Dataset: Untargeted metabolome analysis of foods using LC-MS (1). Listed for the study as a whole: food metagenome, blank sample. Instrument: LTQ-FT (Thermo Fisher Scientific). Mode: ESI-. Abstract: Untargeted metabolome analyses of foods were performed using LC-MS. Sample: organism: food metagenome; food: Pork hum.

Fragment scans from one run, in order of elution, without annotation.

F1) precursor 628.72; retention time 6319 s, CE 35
(621.44, 65)
(616.95, 85)
(612.61, 84)
(608.57, 100)
(606.94, 63)
(600.67, 34)
(587.71, 80)
(586.91, 97)
(556.83, 33)
(540.81, 37)

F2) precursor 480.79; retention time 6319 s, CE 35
(472.29, 32)
(467.71, 17)
(462.61, 25)
(458.55, 14)
(453.74, 36)
(437.95, 16)
(436.75, 100)
(435.89, 22)
(434.56, 24)
(406.70, 20)

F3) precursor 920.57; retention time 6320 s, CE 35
(897.66, 29)
(896.78, 59)
(884.89, 27)
(876.47, 88)
(869.51, 28)
(860.04, 29)
(836.15, 100)
(831.10, 28)
(830.26, 69)
(796.54, 25)

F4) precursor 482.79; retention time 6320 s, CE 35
(474.20, 50)
(470.44, 51)
(469.54, 39)
(465.86, 100)
(456.65, 68)
(453.61, 35)
(440.76, 49)
(440.08, 56)
(439.37, 83)
(410.05, 40)

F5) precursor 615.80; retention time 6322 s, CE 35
(606.43, 39)
(597.42, 53)
(596.37, 42)
(593.23, 93)
(585.59, 40)
(580.40, 64)
(572.71, 29)
(571.74, 100)
(570.41, 43)
(542.01, 41)

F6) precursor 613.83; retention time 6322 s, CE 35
(595.51, 28)
(591.67, 23)
(584.61, 19)
(578.82, 30)
(572.77, 24)
(570.41, 23)
(569.62, 100)
(568.01, 48)
(558.21, 17)
(552.52, 22)

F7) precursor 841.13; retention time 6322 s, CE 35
(827.14, 61)
(823.44, 49)
(816.16, 52)
(812.70, 97)
(794.68, 57)
(788.19, 77)
(787.45, 51)
(784.75, 100)
(775.84, 63)
(754.11, 47)

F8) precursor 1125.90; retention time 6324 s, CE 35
(1081.64, 100)
(1079.33, 21)
(1069.42, 10)
(1054.19, 9)
(1037.28, 11)
(1028.28, 18)
(1011.52, 9)
(964.54, 21)
(866.52, 11)
(666.19, 11)

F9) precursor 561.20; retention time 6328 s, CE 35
(551.87, 57)
(547.59, 61)
(542.87, 98)
(530.79, 62)
(529.69, 79)
(528.15, 62)
(517.84, 59)
(516.89, 100)
(516.11, 83)
(509.83, 58)

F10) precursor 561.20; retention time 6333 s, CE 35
(551.73, 80)
(542.57, 100)
(539.84, 44)
(538.80, 71)
(537.99, 61)
(531.99, 80)
(525.19, 76)
(518.73, 60)
(516.77, 69)
(489.72, 43)
